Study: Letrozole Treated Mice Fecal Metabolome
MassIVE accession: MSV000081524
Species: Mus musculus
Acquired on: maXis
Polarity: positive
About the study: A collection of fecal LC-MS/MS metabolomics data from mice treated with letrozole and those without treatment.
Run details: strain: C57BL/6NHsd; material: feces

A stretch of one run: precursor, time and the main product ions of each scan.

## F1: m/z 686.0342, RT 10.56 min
99.064 21; 115.054 58; 117.069 38; 133.062 16; 157.093 23; 158.062 13; 159.108 16; 175.102 100; 176.105 13; 195.087 16; 215.125 14; 226.915 14; 233.135 78; 234.136 15; 244.125 18; 263.142 23; 273.140 24; 291.170 27; 361.160 19; 424.708 16; 429.014 15; 449.206 18; 463.213 19; 505.252 21; 563.287 19; 621.318 15; 651.315 19; 679.358 16

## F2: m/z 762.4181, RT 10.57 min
99.060 18; 117.067 100; 157.093 48; 175.100 65; 177.082 16; 215.127 18; 226.908 25; 233.132 87; 267.133 16; 291.170 28; 331.166 25; 352.845 24; 431.713 18; 445.158 73; 448.200 18; 451.180 15; 491.233 27; 590.332 22; 602.314 16; 693.445 18; 708.331 16; 722.873 17; 725.346 17; 759.396 46; 759.725 52; 760.061 41; 760.392 17; 760.725 21

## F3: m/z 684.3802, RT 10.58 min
115.053 32; 117.068 74; 157.095 45; 159.110 19; 175.101 85; 177.085 19; 186.092 33; 205.104 18; 215.120 25; 223.103 19; 233.135 100; 291.167 34; 331.151 19; 337.051 38; 338.050 28; 351.177 24; 365.070 51; 366.079 85; 367.085 58; 407.236 20; 447.220 36; 463.219 24; 491.244 23; 505.253 37; 563.292 22; 621.320 29; 623.293 34; 679.351 28

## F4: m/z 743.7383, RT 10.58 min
99.060 14; 115.051 20; 117.068 100; 133.064 18; 157.074 13; 157.093 45; 158.095 13; 175.102 78; 177.081 18; 186.093 22; 215.108 13; 233.135 79; 273.143 20; 291.165 20; 302.154 19; 313.148 17; 331.167 15; 389.186 24; 407.234 13; 429.208 17; 447.213 30; 487.241 14; 505.247 27; 563.285 41; 621.320 48; 679.354 27; 737.387 29; 738.400 13

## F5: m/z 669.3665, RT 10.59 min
87.025 20; 89.040 17; 115.050 33; 117.067 78; 157.092 49; 175.102 100; 186.088 22; 216.884 24; 233.135 100; 281.132 16; 337.051 18; 353.014 17; 362.871 19; 365.074 21; 407.229 16; 419.192 15; 445.202 16; 447.212 18; 463.214 30; 475.222 19; 491.243 17; 505.252 25; 521.241 33; 580.282 18; 621.309 17; 637.304 16; 639.294 16; 669.361 17

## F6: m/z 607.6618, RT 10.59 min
108.065 19; 115.052 31; 117.067 55; 175.101 100; 186.091 15; 215.109 17; 226.912 15; 233.136 46; 291.170 40; 309.180 16; 331.155 14; 337.047 53; 351.173 16; 367.207 13; 380.186 37; 381.200 13; 389.189 44; 409.188 13; 429.216 13; 447.220 59; 448.220 13; 467.230 26; 487.247 14; 496.265 17; 505.258 42; 506.251 35; 525.767 14; 563.286 51

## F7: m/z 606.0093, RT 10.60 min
115.053 17; 117.066 56; 157.092 19; 175.103 93; 215.105 18; 226.914 20; 233.134 45; 291.165 27; 292.170 16; 331.154 20; 351.171 14; 371.174 23; 380.178 16; 389.180 41; 390.189 21; 409.202 31; 429.211 18; 445.206 18; 447.220 45; 448.226 30; 467.229 37; 487.240 13; 496.755 16; 505.254 100; 526.270 25; 563.289 51; 564.309 18; 603.308 26

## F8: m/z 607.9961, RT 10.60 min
115.057 29; 116.055 40; 117.069 44; 157.094 50; 175.102 67; 226.912 31; 233.133 86; 247.787 39; 262.154 25; 291.165 25; 295.103 33; 322.150 31; 331.151 75; 337.049 54; 349.201 25; 371.186 28; 389.195 78; 390.190 35; 429.210 25; 438.219 65; 447.217 85; 467.728 47; 496.247 64; 496.747 26; 503.241 30; 505.252 100; 525.262 32; 563.290 82

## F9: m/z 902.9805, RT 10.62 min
101.076 14; 115.054 15; 117.067 32; 157.094 19; 175.099 23; 186.094 34; 215.107 49; 233.136 17; 244.123 43; 264.135 13; 273.142 45; 291.163 17; 302.157 24; 331.168 16; 389.191 20; 447.220 33; 505.248 21; 563.286 14; 621.320 32; 679.353 21; 680.355 15; 737.384 22; 795.421 23; 853.439 15; 899.998 56; 900.500 100; 901.012 70; 902.977 94

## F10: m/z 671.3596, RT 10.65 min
115.052 60; 117.068 100; 133.064 25; 157.091 49; 173.086 21; 175.101 81; 186.091 29; 194.086 22; 197.083 29; 215.105 19; 215.130 18; 219.131 20; 226.910 21; 233.135 90; 291.170 53; 347.151 21; 389.188 18; 405.177 33; 419.188 36; 433.208 18; 447.226 30; 448.226 20; 463.214 41; 505.249 31; 521.235 21; 621.317 25; 622.327 18; 637.311 26

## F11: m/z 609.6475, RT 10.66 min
115.050 7; 117.067 26; 157.074 10; 157.093 14; 175.103 36; 186.089 23; 226.916 14; 233.133 29; 273.134 8; 313.143 14; 331.156 10; 337.050 15; 342.163 11; 351.164 9; 371.181 12; 380.177 10; 389.189 30; 390.189 10; 409.201 14; 438.224 10; 447.219 44; 448.229 12; 496.250 10; 505.253 25; 506.251 8; 563.284 32; 564.301 7; 609.649 100

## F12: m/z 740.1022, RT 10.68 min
87.024 18; 115.054 25; 117.067 68; 157.095 43; 159.108 16; 175.101 100; 186.095 19; 215.109 28; 233.134 100; 234.140 16; 244.121 17; 273.135 17; 291.169 35; 292.170 18; 349.198 27; 351.165 22; 389.186 18; 425.243 19; 427.222 19; 438.214 26; 447.217 37; 505.247 32; 563.285 36; 621.320 28; 679.352 25; 735.376 15; 737.387 26; 738.381 17

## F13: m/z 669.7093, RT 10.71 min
87.025 13; 99.060 18; 108.062 11; 115.051 23; 117.068 59; 133.063 13; 157.094 30; 166.100 10; 175.102 100; 215.108 16; 233.135 69; 255.118 9; 291.168 22; 347.145 9; 349.202 13; 371.180 13; 389.187 19; 405.181 12; 446.208 11; 447.220 25; 463.212 14; 505.252 21; 521.253 22; 563.288 16; 579.275 16; 621.319 21; 622.326 11; 637.310 20

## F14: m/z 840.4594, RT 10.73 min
89.039 18; 99.059 20; 108.062 19; 115.052 30; 117.068 48; 133.060 19; 157.091 23; 173.091 12; 175.102 100; 177.082 16; 215.127 12; 226.918 13; 233.135 54; 234.138 18; 273.144 15; 291.171 36; 342.157 14; 349.192 14; 395.233 12; 400.185 14; 430.845 19; 465.262 15; 557.801 14; 566.792 16; 837.765 21; 838.101 16; 838.425 23; 840.447 34

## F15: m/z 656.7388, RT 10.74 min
87.031 16; 99.066 19; 117.078 78; 118.081 21; 157.107 30; 175.115 100; 186.103 17; 233.153 67; 251.161 22; 263.159 27; 273.159 23; 291.192 37; 337.076 50; 338.081 68; 339.082 43; 361.187 24; 371.214 17; 389.220 32; 419.225 44; 447.256 49; 477.263 41; 505.293 33; 535.301 21; 561.320 18; 563.327 33; 593.337 43; 621.363 50; 651.372 34

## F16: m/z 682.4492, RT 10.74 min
117.078 7; 157.107 4; 175.117 7; 233.152 8; 291.193 3; 337.076 45; 338.079 14; 339.081 3; 365.104 100; 366.108 37; 367.109 5; 389.216 3; 391.201 2; 447.251 2; 565.310 3

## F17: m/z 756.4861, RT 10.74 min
99.069 23; 115.063 24; 117.078 47; 157.106 40; 175.118 100; 186.107 22; 215.126 23; 233.153 98; 234.151 14; 291.191 17; 313.173 12; 313.246 15; 331.225 12; 337.076 20; 349.230 13; 407.263 18; 433.236 17; 445.194 39; 447.246 15; 465.313 13; 491.277 20; 496.288 17; 563.330 17; 607.349 18; 665.390 16; 679.396 13; 736.422 17; 737.441 15

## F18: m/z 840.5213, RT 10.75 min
99.066 13; 115.063 27; 117.078 100; 133.072 18; 145.072 13; 157.108 55; 158.110 16; 175.116 69; 186.104 19; 233.151 74; 291.186 27; 293.681 17; 306.182 18; 331.198 13; 332.198 12; 366.247 14; 420.264 13; 427.271 13; 430.891 15; 458.284 13; 626.378 13; 632.397 14; 636.364 12; 664.397 15; 670.917 16; 837.526 13; 837.827 22; 840.516 34

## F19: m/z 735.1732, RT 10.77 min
99.077 14; 115.071 31; 117.086 71; 157.118 58; 159.132 19; 175.129 100; 176.133 14; 186.122 14; 201.125 15; 215.159 14; 226.950 18; 233.172 72; 234.175 16; 291.215 21; 294.938 15; 331.247 14; 349.257 13; 389.255 15; 535.350 13; 537.337 20; 593.390 13; 595.371 14; 621.415 18; 623.400 17; 637.411 16; 665.436 13; 681.435 18; 709.477 21

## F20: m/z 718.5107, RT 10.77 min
89.055 11; 99.073 19; 115.070 42; 117.087 74; 137.098 12; 151.091 12; 157.119 44; 175.129 100; 186.120 11; 233.172 47; 239.141 11; 264.175 13; 286.186 11; 291.211 12; 305.151 19; 328.202 11; 337.110 16; 338.122 11; 361.214 19; 389.259 10; 419.259 34; 521.329 15; 533.326 11; 563.376 12; 593.397 20; 637.416 12; 709.450 17; 714.968 11

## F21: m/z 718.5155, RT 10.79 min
99.074 10; 101.094 10; 115.071 19; 117.087 55; 157.119 33; 175.131 100; 191.124 9; 197.110 10; 201.129 10; 215.158 14; 226.954 10; 231.155 11; 233.174 57; 239.147 13; 249.169 12; 291.213 13; 293.204 9; 349.261 12; 419.263 10; 435.260 10; 459.279 11; 463.282 12; 561.356 12; 563.389 13; 623.429 9; 637.400 12; 679.456 10; 709.469 16

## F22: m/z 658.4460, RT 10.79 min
115.070 22; 117.086 27; 157.120 27; 175.129 34; 186.120 24; 206.136 13; 215.142 22; 226.952 17; 233.172 40; 291.210 22; 361.223 14; 389.250 26; 390.257 17; 419.256 29; 433.275 15; 447.293 32; 453.289 17; 467.313 15; 477.300 23; 505.334 32; 535.346 24; 563.381 29; 593.388 14; 594.394 15; 621.415 17; 651.428 26; 652.432 14; 658.445 100

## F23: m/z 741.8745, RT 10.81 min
115.072 21; 117.087 68; 157.120 33; 159.132 14; 175.130 100; 186.120 31; 206.139 14; 215.142 21; 233.173 82; 234.179 13; 244.164 13; 248.162 13; 273.189 29; 291.214 27; 389.256 29; 407.303 15; 425.308 15; 438.289 19; 438.778 13; 447.294 33; 467.307 18; 496.331 16; 505.331 36; 563.379 22; 621.419 25; 679.459 35; 737.501 47; 738.502 17

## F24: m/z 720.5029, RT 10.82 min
117.087 73; 133.081 30; 157.120 65; 175.129 72; 176.134 15; 186.125 15; 191.124 14; 197.109 15; 215.163 14; 233.172 100; 252.161 15; 291.218 18; 389.249 21; 395.247 21; 403.243 15; 407.303 17; 447.291 17; 463.281 14; 505.339 20; 535.348 20; 621.430 19; 651.421 21; 667.426 14; 679.467 15; 682.444 18; 709.481 20; 710.476 17; 711.468 14

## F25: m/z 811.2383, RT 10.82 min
99.075 25; 115.071 64; 117.089 100; 118.091 14; 133.083 13; 137.103 16; 157.120 60; 166.125 17; 175.131 70; 176.131 19; 231.165 13; 233.171 83; 291.215 32; 293.195 13; 309.238 16; 333.185 14; 383.257 17; 427.301 17; 676.487 12; 719.505 14; 720.510 13; 796.585 13; 808.220 43; 808.561 37; 808.890 20; 809.223 29; 809.564 14; 811.236 13

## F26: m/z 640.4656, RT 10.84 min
99.074 28; 115.072 50; 117.088 73; 133.083 21; 135.074 17; 137.100 20; 157.117 34; 175.131 74; 208.130 21; 219.154 16; 233.172 100; 251.183 18; 277.203 17; 291.214 21; 337.102 22; 365.138 20; 366.156 16; 375.233 18; 389.252 53; 447.299 39; 460.288 25; 491.300 19; 505.330 56; 549.366 34; 563.383 27; 607.404 29; 638.433 20; 638.914 17

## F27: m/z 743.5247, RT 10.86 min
99.076 15; 115.072 25; 117.087 72; 157.118 30; 175.129 95; 186.121 25; 195.147 16; 215.144 21; 233.172 100; 244.161 16; 302.204 19; 313.194 15; 331.221 19; 349.257 17; 389.252 24; 407.301 22; 409.268 16; 438.286 17; 438.788 21; 447.294 49; 467.310 23; 496.332 27; 505.338 30; 563.376 35; 621.417 34; 679.460 38; 737.506 35; 738.501 16

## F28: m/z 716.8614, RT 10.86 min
115.072 23; 117.087 72; 133.083 24; 137.102 13; 157.119 43; 173.112 12; 175.129 100; 186.118 17; 215.160 20; 223.145 12; 233.173 88; 234.173 23; 235.156 12; 245.156 12; 273.202 14; 291.216 37; 292.218 12; 333.183 12; 337.104 16; 349.255 20; 407.297 16; 410.255 13; 419.262 22; 447.298 12; 463.281 14; 505.335 12; 564.379 12; 679.456 20

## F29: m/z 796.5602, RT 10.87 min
99.074 33; 115.073 20; 117.087 100; 133.083 22; 157.119 62; 159.139 28; 166.127 16; 175.129 89; 215.144 39; 215.159 36; 233.172 65; 244.162 15; 253.193 14; 272.177 15; 291.212 23; 302.205 15; 337.103 20; 349.253 24; 365.135 51; 389.245 20; 447.286 20; 505.333 31; 521.324 18; 565.359 15; 621.415 18; 679.465 22; 737.504 22; 796.563 36

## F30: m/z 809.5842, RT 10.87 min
87.041 15; 89.055 22; 99.076 30; 115.074 31; 117.086 54; 118.090 14; 157.117 100; 175.131 76; 187.109 12; 215.160 21; 233.172 47; 244.158 12; 267.177 13; 283.177 17; 291.212 23; 293.697 12; 297.181 14; 349.260 23; 371.264 13; 407.293 14; 438.277 22; 453.786 12; 467.318 13; 504.328 15; 533.346 14; 545.355 12; 795.545 13; 806.556 12

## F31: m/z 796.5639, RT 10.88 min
87.041 24; 115.072 40; 117.088 100; 147.097 16; 157.118 54; 159.133 25; 173.117 29; 175.129 85; 233.172 73; 239.144 24; 249.170 17; 267.181 19; 291.213 38; 309.235 26; 323.911 17; 349.252 21; 407.305 20; 438.274 18; 453.346 21; 505.331 20; 563.379 28; 737.506 33; 783.495 19; 793.551 29; 793.876 41; 794.206 24; 794.887 19; 796.562 18

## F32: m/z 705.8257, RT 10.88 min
99.076 2; 115.074 5; 117.088 7; 157.119 6; 172.106 3; 175.128 11; 186.121 3; 205.139 2; 215.159 3; 226.949 3; 233.172 9; 291.211 4; 333.187 2; 337.105 4; 365.134 100; 366.141 15; 389.252 3; 447.290 3; 505.338 3; 565.360 3; 594.409 2; 622.412 2; 679.466 2

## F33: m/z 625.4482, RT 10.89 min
99.076 23; 117.088 100; 157.119 54; 166.088 12; 175.130 77; 176.135 20; 215.163 20; 216.919 13; 224.069 13; 226.949 21; 233.169 40; 291.214 30; 309.230 14; 331.244 15; 349.260 15; 351.208 12; 365.139 14; 389.252 38; 419.251 16; 445.267 13; 447.290 70; 459.278 20; 505.336 38; 561.361 15; 563.376 40; 564.376 19; 621.417 55; 623.428 24

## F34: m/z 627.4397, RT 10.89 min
115.070 26; 117.088 83; 157.121 48; 159.138 22; 175.128 52; 177.107 20; 186.120 38; 226.949 44; 233.170 100; 244.162 22; 291.213 24; 295.202 17; 337.109 21; 371.241 25; 380.233 19; 389.246 41; 409.764 21; 429.277 27; 438.283 26; 447.292 49; 505.336 36; 506.339 24; 525.355 20; 554.351 18; 563.381 62; 621.419 48; 622.418 43; 625.419 17

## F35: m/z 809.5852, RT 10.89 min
99.073 15; 115.071 38; 117.087 59; 133.083 19; 157.119 82; 159.134 12; 161.114 14; 175.130 100; 177.111 23; 197.111 22; 202.113 13; 215.159 14; 221.138 11; 233.170 69; 239.152 13; 244.163 24; 253.158 12; 291.212 16; 349.267 21; 367.278 14; 389.256 15; 446.304 13; 477.296 11; 491.853 11; 567.356 12; 593.383 13; 695.448 15; 767.544 12

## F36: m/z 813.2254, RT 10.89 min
87.039 13; 99.076 33; 100.080 13; 115.071 62; 117.087 100; 133.083 32; 157.120 79; 159.134 15; 166.123 13; 175.130 81; 215.165 25; 233.169 54; 253.166 12; 255.150 12; 291.211 27; 407.302 10; 458.326 12; 505.334 11; 509.835 14; 621.413 10; 665.438 11; 676.488 12; 809.209 10; 809.555 12; 810.902 16; 811.237 18; 811.566 20; 813.227 14

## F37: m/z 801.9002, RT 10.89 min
87.039 15; 99.077 31; 115.071 26; 117.086 54; 157.117 36; 175.130 100; 176.132 13; 186.118 15; 215.164 17; 224.169 13; 233.176 49; 234.174 21; 291.211 21; 362.926 12; 389.252 13; 395.801 12; 438.290 13; 465.338 17; 467.313 12; 496.320 12; 505.334 14; 583.389 12; 640.632 20; 679.459 21; 737.496 14; 799.552 15; 799.611 12; 799.875 31

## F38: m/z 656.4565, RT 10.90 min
99.076 17; 115.069 26; 117.087 44; 157.119 33; 175.130 65; 186.125 23; 233.175 57; 291.212 18; 337.101 32; 338.107 100; 339.108 54; 340.106 19; 387.231 16; 389.249 30; 395.246 24; 409.267 17; 419.259 29; 433.280 17; 438.292 16; 447.290 28; 477.298 17; 505.326 38; 535.349 22; 563.376 29; 593.382 18; 621.416 21; 622.419 26; 651.425 33

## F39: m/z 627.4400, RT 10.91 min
115.070 15; 117.087 100; 118.090 21; 157.117 33; 175.129 44; 177.110 16; 186.119 56; 197.108 26; 215.146 15; 226.950 18; 233.168 50; 291.215 20; 313.197 20; 371.238 23; 389.248 54; 409.266 57; 438.285 21; 447.288 59; 448.295 18; 467.303 24; 503.314 21; 505.331 66; 506.335 33; 525.347 24; 563.369 35; 564.381 28; 619.397 22; 621.415 40

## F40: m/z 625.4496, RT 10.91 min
108.080 19; 115.074 17; 117.087 76; 157.118 31; 175.130 96; 186.122 31; 195.145 28; 206.141 18; 233.172 75; 291.217 25; 331.206 19; 365.130 27; 367.276 22; 380.243 36; 389.248 68; 429.277 27; 447.294 100; 448.296 29; 467.310 22; 496.335 42; 503.315 17; 505.331 58; 561.380 23; 563.370 83; 564.374 20; 621.420 79; 622.407 24; 623.411 45

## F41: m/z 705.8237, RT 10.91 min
87.041 3; 99.074 3; 117.087 13; 133.083 3; 157.120 4; 175.130 17; 177.113 3; 215.149 2; 226.949 2; 233.172 7; 273.181 3; 291.220 3; 349.251 2; 365.134 100; 366.138 16; 367.134 2; 391.229 3; 447.288 3; 468.304 2; 521.327 2; 563.368 3; 593.388 3

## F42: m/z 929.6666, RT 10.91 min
99.074 25; 115.071 36; 117.085 54; 157.120 57; 159.136 15; 175.129 57; 206.135 19; 233.172 59; 235.151 17; 244.162 17; 270.706 16; 273.186 50; 291.216 39; 299.724 21; 302.212 15; 349.257 27; 389.253 16; 447.302 19; 505.335 16; 563.369 23; 587.536 17; 621.418 20; 679.472 18; 737.499 24; 926.715 17; 927.189 26; 927.713 15; 929.666 100

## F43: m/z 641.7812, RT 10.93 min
99.075 25; 115.071 31; 117.086 71; 157.116 28; 175.133 73; 186.120 36; 197.113 26; 208.133 32; 215.157 35; 233.173 100; 235.162 26; 291.219 28; 349.260 23; 371.235 29; 375.234 42; 389.251 61; 390.250 32; 429.285 35; 431.270 30; 433.279 79; 447.295 100; 448.294 36; 491.323 70; 505.334 65; 563.372 73; 607.403 47; 621.425 52; 622.424 30

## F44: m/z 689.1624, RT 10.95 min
108.081 14; 115.073 31; 117.087 47; 157.119 42; 166.124 24; 172.106 13; 175.130 100; 186.119 14; 233.173 52; 244.163 18; 291.213 42; 303.175 13; 349.258 26; 387.232 13; 389.246 16; 405.249 18; 447.287 20; 463.291 22; 475.313 14; 491.321 16; 505.341 24; 563.372 20; 579.379 15; 593.393 16; 607.407 13; 621.419 13; 679.461 17; 685.951 20

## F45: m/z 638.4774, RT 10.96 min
87.040 17; 99.075 22; 115.072 45; 116.075 14; 117.088 90; 157.119 40; 175.130 100; 176.136 17; 179.114 23; 215.140 21; 233.173 79; 277.194 22; 291.217 36; 375.236 42; 389.255 38; 409.266 14; 431.265 17; 433.277 28; 447.290 56; 460.287 18; 487.333 14; 491.317 41; 492.316 15; 505.333 53; 549.361 32; 563.372 28; 607.408 22; 621.423 31

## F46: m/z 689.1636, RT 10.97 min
115.069 36; 117.087 60; 157.098 18; 157.121 39; 159.135 20; 175.129 94; 176.136 21; 191.129 17; 215.159 22; 223.141 17; 233.172 100; 263.184 21; 273.185 19; 349.262 19; 402.260 16; 405.244 21; 417.256 16; 438.287 17; 438.787 17; 445.278 20; 447.291 42; 463.285 32; 477.302 17; 535.342 17; 619.395 21; 621.420 23; 637.404 32; 679.454 23

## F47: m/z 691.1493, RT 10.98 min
117.088 73; 137.102 18; 157.119 39; 175.130 82; 176.133 19; 177.110 30; 186.119 20; 215.143 29; 217.177 17; 233.173 100; 255.151 22; 273.196 22; 291.216 34; 347.197 20; 351.214 22; 359.219 18; 380.239 18; 389.252 35; 405.246 23; 447.289 54; 503.305 19; 505.334 59; 561.356 24; 579.355 20; 621.416 37; 637.419 21; 665.434 20; 679.459 21

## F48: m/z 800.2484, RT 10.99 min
99.077 34; 115.071 31; 117.087 100; 157.119 38; 158.124 14; 175.130 85; 186.120 14; 195.143 28; 215.139 22; 215.161 14; 233.171 68; 234.174 25; 273.206 17; 291.212 36; 349.253 23; 381.239 15; 389.249 23; 447.291 21; 496.335 14; 505.340 15; 525.346 18; 554.375 14; 563.377 16; 737.522 21; 795.550 19; 796.568 19; 797.884 19; 798.541 22

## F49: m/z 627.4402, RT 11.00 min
115.072 27; 117.088 80; 157.119 29; 175.131 58; 186.121 61; 215.144 25; 233.172 64; 244.163 18; 273.183 22; 291.217 14; 313.197 16; 331.210 19; 380.248 17; 389.250 90; 409.264 31; 438.282 34; 438.785 19; 447.292 100; 448.294 19; 487.323 16; 503.320 18; 505.335 79; 563.375 69; 564.380 14; 603.416 15; 619.398 15; 621.417 69; 622.418 29

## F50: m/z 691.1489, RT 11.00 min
115.071 39; 117.087 100; 133.083 20; 157.119 52; 175.129 93; 186.125 19; 191.122 18; 197.107 20; 233.174 80; 244.162 17; 255.155 19; 291.215 47; 347.199 17; 361.218 18; 389.245 27; 405.246 32; 419.260 20; 423.262 17; 433.267 20; 447.288 34; 463.286 27; 504.833 18; 505.336 31; 521.336 23; 621.419 21; 637.411 19; 651.427 18; 679.454 22

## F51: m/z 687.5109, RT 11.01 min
99.076 20; 115.072 31; 117.088 73; 133.081 17; 157.119 38; 172.107 20; 175.129 95; 186.123 20; 197.113 14; 215.162 16; 233.172 100; 234.174 17; 291.215 30; 375.237 16; 389.249 22; 405.249 14; 409.264 16; 419.265 16; 463.287 20; 505.335 21; 521.317 16; 563.365 16; 564.376 18; 579.368 19; 621.414 16; 637.407 26; 665.440 19; 679.460 23
